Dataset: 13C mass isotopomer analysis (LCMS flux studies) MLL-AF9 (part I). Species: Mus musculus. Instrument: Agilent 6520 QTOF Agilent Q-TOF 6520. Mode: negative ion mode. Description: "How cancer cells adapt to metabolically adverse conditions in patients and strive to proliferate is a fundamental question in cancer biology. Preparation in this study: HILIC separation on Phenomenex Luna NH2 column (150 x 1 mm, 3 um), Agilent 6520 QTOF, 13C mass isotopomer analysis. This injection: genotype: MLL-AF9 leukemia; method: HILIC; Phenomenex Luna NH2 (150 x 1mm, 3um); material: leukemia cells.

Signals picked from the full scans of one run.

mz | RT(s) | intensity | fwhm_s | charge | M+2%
588.040 | 931 | 2.1e3 | 6 | - | -
157.046 | 931 | 1.9e3 | 9 | - | -
643.024 | 931 | 1.8e3 | 6 | - | -
453.014 | 931 | 1.8e3 | 8 | - | -
478.083 | 931 | 1.3e3 | 10 | - | -
320.978 | 931 | 1.3e3 | 6 | - | -
726.020 | 931 | 1.3e3 | 4 | - | -
522.041 | 932 | 3.9e3 | 8 | - | -
684.999 | 932 | 2.8e3 | 5 | - | -
143.067 | 932 | 2.8e3 | 5 | - | -
669.017 | 932 | 2.5e3 | 8 | - | -
638.972 | 932 | 2.1e3 | 10 | - | -
603.001 | 932 | 2.0e3 | 8 | - | -
263.007 | 932 | 1.7e3 | 16 | - | -
918.445 | 932 | 1.4e3 | 7 | 2 | -
268.973 | 933 | 5.0e3 | 6 | - | -
212.962 | 933 | 4.6e3 | 6 | - | -
328.944 | 933 | 2.9e3 | 4 | - | -
176.932 | 933 | 2.4e3 | 7 | - | -
390.991 | 933 | 1.2e3 | 8 | - | -
96.967 | 934 | 5.2e3 | 15 | - | -
480.069 | 934 | 3.3e3 | 8 | - | -
156.928 | 934 | 2.7e3 | 7 | - | -
523.047 | 934 | 2.2e3 | 6 | - | -
306.990 | 934 | 2.1e3 | 6 | - | -
398.014 | 934 | 2.1e3 | 6 | - | -
216.907 | 934 | 2.0e3 | 5 | - | -
401.025 | 934 | 1.9e3 | 8 | - | -
175.936 | 934 | 1.3e3 | 5 | - | -
170.883 | 934 | 1.3e3 | 8 | - | -
419.016 | 935 | 5.3e3 | 4 | 1 | -
387.000 | 935 | 4.8e3 | 7 | - | -
252.914 | 935 | 3.9e3 | 8 | - | -
291.023 | 935 | 1.8e3 | 5 | - | -
273.037 | 935 | 1.6e3 | 10 | - | -
476.065 | 935 | 1.5e3 | 5 | - | -
404.041 | 936 | 4.8e3 | 11 | - | -
319.042 | 936 | 3.4e3 | 9 | - | -
134.044 | 936 | 1.7e3 | 10 | - | -
197.956 | 936 | 1.6e3 | 11 | - | -
286.969 | 936 | 1.5e3 | 7 | - | -
431.038 | 936 | 1.4e3 | 9 | - | -
198.954 | 937 | 5.5e3 | 7 | - | -
287.952 | 937 | 4.7e3 | 7 | - | -
188.962 | 937 | 4.0e3 | 5 | - | -
198.996 | 937 | 2.9e3 | 12 | - | -
207.068 | 937 | 2.8e3 | 113 | - | -
336.997 | 937 | 2.3e3 | 12 | - | -
243.027 | 937 | 2.2e3 | 6 | - | -
138.982 | 937 | 2.1e3 | 11 | - | -
192.959 | 937 | 1.9e3 | 15 | - | -
146.045 | 937 | 1.7e3 | 14 | - | -
367.009 | 937 | 1.6e3 | 8 | - | -
206.067 | 937 | 1.5e3 | 7 | - | -
366.929 | 937 | 1.5e3 | 6 | - | -
405.039 | 937 | 1.3e3 | 9 | - | -
261.032 | 938 | 3.4e3 | 10 | - | -
337.000 | 938 | 2.3e3 | 14 | - | -
78.958 | 938 | 1.8e3 | 14 | - | -
346.990 | 938 | 1.5e3 | 5 | - | -
257.925 | 939 | 4.2e3 | 12 | - | -
318.980 | 939 | 1.6e3 | 10 | - | -
264.020 | 939 | 1.4e3 | 4 | - | -
275.087 | 940 | 4.6e3 | 8 | - | -
316.980 | 940 | 3.7e3 | 9 | - | -
675.317 | 940 | 2.5e3 | 8 | 2 | -
487.279 | 940 | 2.4e3 | 69 | - | -
782.045 | 940 | 1.3e3 | 5 | 3 | -
249.031 | 941 | 3.8e3 | 8 | - | -
470.141 | 941 | 3.4e3 | 7 | 1 | -
582.075 | 941 | 1.7e3 | 7 | - | -
314.904 | 941 | 1.6e3 | 14 | - | -
138.019 | 941 | 1.4e3 | 18 | - | -
380.904 | 941 | 1.3e3 | 15 | - | -
380.001 | 942 | 3.8e3 | 8 | - | -
354.051 | 942 | 2.4e3 | 9 | - | -
465.154 | 942 | 1.3e3 | 6 | - | -
294.048 | 943 | 4.5e3 | 8 | - | -
382.000 | 943 | 2.1e3 | 6 | - | -
711.314 | 943 | 1.6e3 | 9 | 1 | -
195.031 | 943 | 1.4e3 | 11 | - | -
748.694 | 943 | 1.4e3 | 7 | 3 | -
645.095 | 943 | 1.3e3 | 6 | - | -
288.066 | 943 | 1.3e3 | 11 | - | -
719.351 | 944 | 4.8e3 | 8 | 3 | -
338.066 | 944 | 2.4e3 | 8 | - | -
241.057 | 944 | 1.7e3 | 7 | - | -
1079.529 | 945 | 5.6e3 | 9 | 2 | -
646.078 | 945 | 2.6e3 | 4 | - | -
606.081 | 945 | 1.5e3 | 8 | - | -
583.060 | 945 | 1.3e3 | 6 | - | -
121.027 | 946 | 5.6e3 | 10 | 1 | -
165.018 | 946 | 3.3e3 | 8 | - | -
669.100 | 946 | 2.9e3 | 8 | - | -
618.236 | 946 | 1.8e3 | 53 | - | -
720.350 | 946 | 1.7e3 | 12 | - | -
427.004 | 946 | 1.6e3 | 9 | - | -
200.984 | 946 | 1.5e3 | 7 | - | -
636.243 | 946 | 1.5e3 | 42 | - | -
121.029 | 947 | 4.9e3 | 10 | 1 | -
150.980 | 947 | 2.7e3 | 11 | - | -
697.139 | 947 | 2.1e3 | 5 | - | -
396.957 | 947 | 1.8e3 | 9 | - | -
138.980 | 947 | 1.8e3 | 13 | - | -
280.022 | 948 | 4.8e3 | 11 | - | -
707.023 | 948 | 1.7e3 | 5 | - | -
630.111 | 949 | 5.3e3 | 8 | 1 | -
692.073 | 949 | 4.8e3 | 8 | - | -
996.011 | 949 | 3.9e3 | 49 | - | -
493.024 | 949 | 2.3e3 | 6 | - | -
654.135 | 949 | 1.3e3 | 6 | - | -
730.057 | 950 | 2.6e3 | 6 | - | -
192.985 | 950 | 2.0e3 | 6 | - | -
263.003 | 950 | 1.7e3 | 27 | - | -
708.039 | 950 | 1.3e3 | 6 | - | -
112.937 | 951 | 5.4e3 | 7 | - | -
609.766 | 951 | 3.2e3 | 9 | 2 | -
1040.180 | 951 | 3.0e3 | 7 | - | -
261.067 | 951 | 2.4e3 | 5 | - | -
450.028 | 951 | 2.3e3 | 12 | 1 | -
516.054 | 951 | 2.3e3 | 9 | - | -
731.070 | 951 | 2.2e3 | 9 | 1 | -
1017.152 | 951 | 1.4e3 | 8 | - | -
653.138 | 952 | 6.0e3 | 8 | - | -
502.009 | 952 | 5.9e3 | 8 | 1 | 21
455.956 | 952 | 2.8e3 | 13 | - | -
421.983 | 952 | 2.3e3 | 11 | - | -
1019.250 | 952 | 2.2e3 | 7 | 1 | -
753.083 | 952 | 2.0e3 | 8 | - | -
461.972 | 952 | 1.7e3 | 12 | - | -
767.041 | 952 | 1.4e3 | 7 | - | -
419.985 | 954 | 5.2e3 | 12 | - | -
457.951 | 954 | 1.5e3 | 12 | - | -
728.340 | 954 | 1.2e3 | 11 | 1 | -
509.121 | 955 | 4.5e3 | 7 | 2 | -
238.021 | 955 | 1.4e3 | 5 | - | -
266.033 | 956 | 4.8e3 | 10 | - | -
115.003 | 956 | 4.2e3 | 11 | - | -
218.018 | 956 | 2.0e3 | 7 | - | -
120.012 | 956 | 1.8e3 | 11 | - | -
141.015 | 956 | 1.3e3 | 35 | - | -
285.098 | 956 | 1.3e3 | 64 | - | -
148.989 | 957 | 1.4e3 | 8 | - | -
948.401 | 958 | 4.1e3 | 9 | 1 | -
668.790 | 959 | 3.2e3 | 8 | 2 | -
669.288 | 959 | 2.4e3 | 10 | - | -
473.697 | 959 | 1.5e3 | 3 | - | -
389.123 | 959 | 1.5e3 | 17 | - | -
601.320 | 960 | 5.8e3 | 8 | 1 | -
285.095 | 960 | 1.5e3 | 15 | - | -
587.308 | 961 | 4.2e3 | 7 | 1 | -
134.892 | 961 | 2.5e3 | 20 | - | -
336.898 | 961 | 2.1e3 | 15 | - | -
380.904 | 961 | 2.0e3 | 17 | - | -
314.905 | 961 | 2.0e3 | 19 | - | -
458.195 | 961 | 2.0e3 | 8 | - | -
329.090 | 961 | 1.9e3 | 12 | - | -
327.029 | 961 | 1.8e3 | 9 | - | -
134.863 | 961 | 1.8e3 | 20 | - | -
311.908 | 961 | 1.4e3 | 11 | - | -
474.215 | 961 | 1.3e3 | 18 | - | -
259.920 | 962 | 4.6e3 | 22 | - | -
519.109 | 962 | 4.3e3 | 17 | 1 | -
573.294 | 962 | 2.5e3 | 8 | - | -
470.254 | 962 | 2.4e3 | 20 | - | -
513.295 | 962 | 1.9e3 | 12 | - | -
489.273 | 962 | 1.5e3 | 27 | - | -
129.019 | 963 | 4.1e3 | 9 | - | -
345.088 | 963 | 3.5e3 | 17 | - | -
132.867 | 963 | 2.1e3 | 29 | - | -
271.156 | 963 | 1.9e3 | 51 | - | -
559.275 | 963 | 1.9e3 | 10 | 1 | -
331.103 | 963 | 1.7e3 | 10 | - | -
845.362 | 963 | 1.7e3 | 9 | - | -
288.066 | 963 | 1.6e3 | 11 | - | -
529.286 | 963 | 1.5e3 | 23 | - | -
328.059 | 963 | 1.5e3 | 15 | - | -
399.051 | 963 | 1.3e3 | 18 | - | -
444.235 | 963 | 1.3e3 | 16 | - | -
173.101 | 963 | 1.3e3 | 12 | - | -
312.907 | 964 | 4.4e3 | 18 | 1 | 52
332.914 | 964 | 3.8e3 | 12 | - | -
276.931 | 964 | 3.7e3 | 19 | - | -
608.050 | 964 | 2.9e3 | 8 | - | -
607.797 | 964 | 2.2e3 | 9 | 2 | -
329.922 | 964 | 2.0e3 | 23 | - | -
140.917 | 964 | 1.6e3 | 8 | - | -
636.244 | 964 | 1.4e3 | 13 | - | -
257.923 | 965 | 5.9e3 | 21 | - | -
208.934 | 965 | 4.6e3 | 17 | - | -
122.906 | 965 | 2.9e3 | 8 | - | -
521.111 | 965 | 2.2e3 | 17 | - | -
816.380 | 965 | 1.9e3 | 7 | 1 | -
388.131 | 965 | 1.8e3 | 16 | - | -
283.262 | 965 | 1.7e3 | 171 | - | -
545.270 | 965 | 1.6e3 | 8 | - | -
1015.439 | 965 | 1.4e3 | 10 | 1 | -
195.032 | 965 | 1.4e3 | 30 | - | -
422.164 | 965 | 1.3e3 | 10 | - | -
502.256 | 965 | 1.2e3 | 18 | - | -
